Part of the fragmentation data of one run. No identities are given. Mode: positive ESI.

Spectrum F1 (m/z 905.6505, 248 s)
769.2922 / 3; 770.2961 / 5; 810.3261 / 4; 885.3627 / 13; 886.3671 / 14; 887.3672 / 4; 888.3719 / 100

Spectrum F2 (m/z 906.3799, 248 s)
769.2906 / 3; 770.2963 / 3; 771.3024 / 4; 810.3341 / 3; 885.3608 / 16; 886.3627 / 34; 887.3677 / 24; 888.3739 / 20; 889.3758 / 100; 906.3876 / 20

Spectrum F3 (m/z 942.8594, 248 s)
59.0646 / 6; 552.4082 / 34; 807.3237 / 5; 885.3691 / 53; 887.3705 / 5; 904.3329 / 100; 908.3051 / 9; 909.3219 / 4; 934.3337 / 8; 942.8655 / 75

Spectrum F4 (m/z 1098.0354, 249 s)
391.2825 / 3; 767.2843 / 3; 807.3161 / 2; 885.3625 / 100; 886.3649 / 64; 902.3887 / 19; 902.8910 / 7; 903.3936 / 9

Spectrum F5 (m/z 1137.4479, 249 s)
59.0628 / 2; 195.0363 / 9; 253.0890 / 28; 943.4147 / 100; 1079.3958 / 7; 1137.4460 / 28

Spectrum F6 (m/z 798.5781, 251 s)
149.0234 / 21; 167.0343 / 7; 184.0738 / 7; 261.1479 / 4; 279.1591 / 9; 391.2833 / 100; 408.3088 / 3; 639.4946 / 5; 762.5018 / 3; 780.5319 / 13

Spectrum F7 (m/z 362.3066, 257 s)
67.0615 / 6; 81.0737 / 8; 145.0994 / 14; 147.1158 / 6; 161.1331 / 20; 271.2102 / 6; 327.2445 / 12; 345.2767 / 48; 345.3134 / 6; 362.3057 / 100

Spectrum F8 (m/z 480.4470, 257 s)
59.0622 / 100; 127.0780 / 6; 223.0622 / 25; 253.0980 / 26; 281.0485 / 74; 297.0847 / 47; 339.2922 / 20; 373.1310 / 32; 445.1265 / 46

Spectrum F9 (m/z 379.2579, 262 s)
195.0357 / 4; 214.9540 / 13; 217.0182 / 56; 232.9656 / 3; 258.9494 / 4; 258.9783 / 4; 275.0680 / 7; 276.9554 / 4; 318.9978 / 4; 379.2594 / 100

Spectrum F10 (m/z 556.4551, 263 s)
195.0365 / 5; 357.0755 / 7; 371.2178 / 4; 371.2338 / 8; 373.0948 / 6; 378.2834 / 5; 498.2854 / 10; 538.4459 / 47; 539.4057 / 6; 556.4517 / 100

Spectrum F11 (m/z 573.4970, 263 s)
195.0369 / 15; 217.0185 / 20; 235.0802 / 7; 379.2517 / 2; 379.2790 / 3; 411.0515 / 9; 500.4074 / 9; 515.3420 / 5; 556.4208 / 3; 573.4957 / 100

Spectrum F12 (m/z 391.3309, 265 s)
113.1332 / 4; 116.9711 / 4; 149.0239 / 100; 167.0349 / 13; 195.0381 / 7; 196.0455 / 6; 197.0421 / 5; 273.2304 / 5; 331.2245 / 15; 391.3297 / 29

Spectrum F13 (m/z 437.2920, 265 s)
59.0657 / 6; 256.9633 / 16; 274.9734 / 9; 316.9845 / 5; 323.1134 / 3; 377.2731 / 100; 393.0328 / 4; 395.2683 / 3; 395.2885 / 24; 396.2486 / 4

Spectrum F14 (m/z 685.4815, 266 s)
221.0816 / 2; 342.0246 / 4; 429.0989 / 6; 430.0976 / 6; 491.4207 / 5; 491.4571 / 100; 503.4699 / 2

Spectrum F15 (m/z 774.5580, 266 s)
184.0735 / 22; 756.5529 / 58; 774.5553 / 100

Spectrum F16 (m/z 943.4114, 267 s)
217.0167 / 24; 411.0449 / 93; 605.0738 / 47; 925.5579 / 2; 943.4218 / 100

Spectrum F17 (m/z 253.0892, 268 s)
59.0634 / 35; 88.9376 / 3; 114.9524 / 3; 116.9683 / 73; 134.9779 / 6; 152.9882 / 3; 195.0364 / 100; 253.0889 / 14

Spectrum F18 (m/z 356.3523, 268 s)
95.0873 / 4; 161.0980 / 10; 236.9798 / 4; 253.1454 / 21; 322.3168 / 10; 338.3300 / 5; 339.2430 / 7; 339.3428 / 100; 339.3681 / 5; 356.3549 / 47

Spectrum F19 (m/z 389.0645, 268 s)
116.9686 / 27; 134.9789 / 5; 152.9878 / 3; 195.0360 / 100; 371.0548 / 26; 389.0636 / 9

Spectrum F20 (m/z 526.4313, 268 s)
89.0585 / 12; 133.0881 / 9; 327.2072 / 32; 436.3200 / 4; 526.4286 / 100

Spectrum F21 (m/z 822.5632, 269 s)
184.0729 / 20; 804.5475 / 64; 822.5575 / 100

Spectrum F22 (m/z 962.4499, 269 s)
785.2962 / 5; 785.3246 / 3; 903.3710 / 100; 903.4085 / 15; 903.8235 / 14; 945.4097 / 55; 945.4370 / 99; 945.4830 / 7; 962.4392 / 60

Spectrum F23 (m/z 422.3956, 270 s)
135.1211 / 16; 149.0234 / 22; 195.0345 / 15; 275.1659 / 15; 362.3084 / 40; 405.3062 / 61; 405.3590 / 41; 405.3779 / 59; 405.4010 / 14; 422.3938 / 100

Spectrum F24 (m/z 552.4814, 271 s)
89.0595 / 8; 133.0883 / 12; 364.3123 / 24; 428.9924 / 9; 430.3798 / 9; 503.4642 / 13; 534.2712 / 17; 535.4488 / 26; 535.4750 / 40; 552.4838 / 100

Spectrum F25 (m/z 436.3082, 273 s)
98.9753 / 2; 374.2705 / 10; 375.0945 / 2; 376.2919 / 59; 392.2846 / 2; 394.2995 / 23; 419.3076 / 3; 436.3085 / 100

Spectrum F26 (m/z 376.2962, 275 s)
95.0916 / 8; 130.0882 / 1; 145.1045 / 4; 256.9682 / 5; 341.2953 / 2; 359.2578 / 2; 359.3434 / 12; 372.2589 / 12; 376.2933 / 100

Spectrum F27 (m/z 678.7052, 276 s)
304.3066 / 6; 305.3088 / 6; 321.3166 / 6; 322.3178 / 11; 323.3201 / 8; 338.3423 / 39; 339.3446 / 100; 340.3474 / 97; 341.0956 / 8; 341.3508 / 30

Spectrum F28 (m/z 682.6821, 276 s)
343.3399 / 3; 344.3497 / 100; 345.3532 / 74; 622.2977 / 3

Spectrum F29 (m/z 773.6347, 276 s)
184.0724 / 4; 376.2850 / 18; 394.2928 / 2; 436.3065 / 100; 454.3207 / 10; 614.4819 / 5; 773.6431 / 54

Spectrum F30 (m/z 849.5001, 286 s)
269.2271 / 1; 293.2277 / 4; 311.2364 / 5; 367.2614 / 1; 385.2736 / 35; 387.2862 / 1; 521.2651 / 5; 790.5146 / 1; 831.4977 / 34; 849.5035 / 100

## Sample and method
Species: Mus musculus
Material: Kidney
Health: control
Method: positive ion mode
Genotype: db/m control
Data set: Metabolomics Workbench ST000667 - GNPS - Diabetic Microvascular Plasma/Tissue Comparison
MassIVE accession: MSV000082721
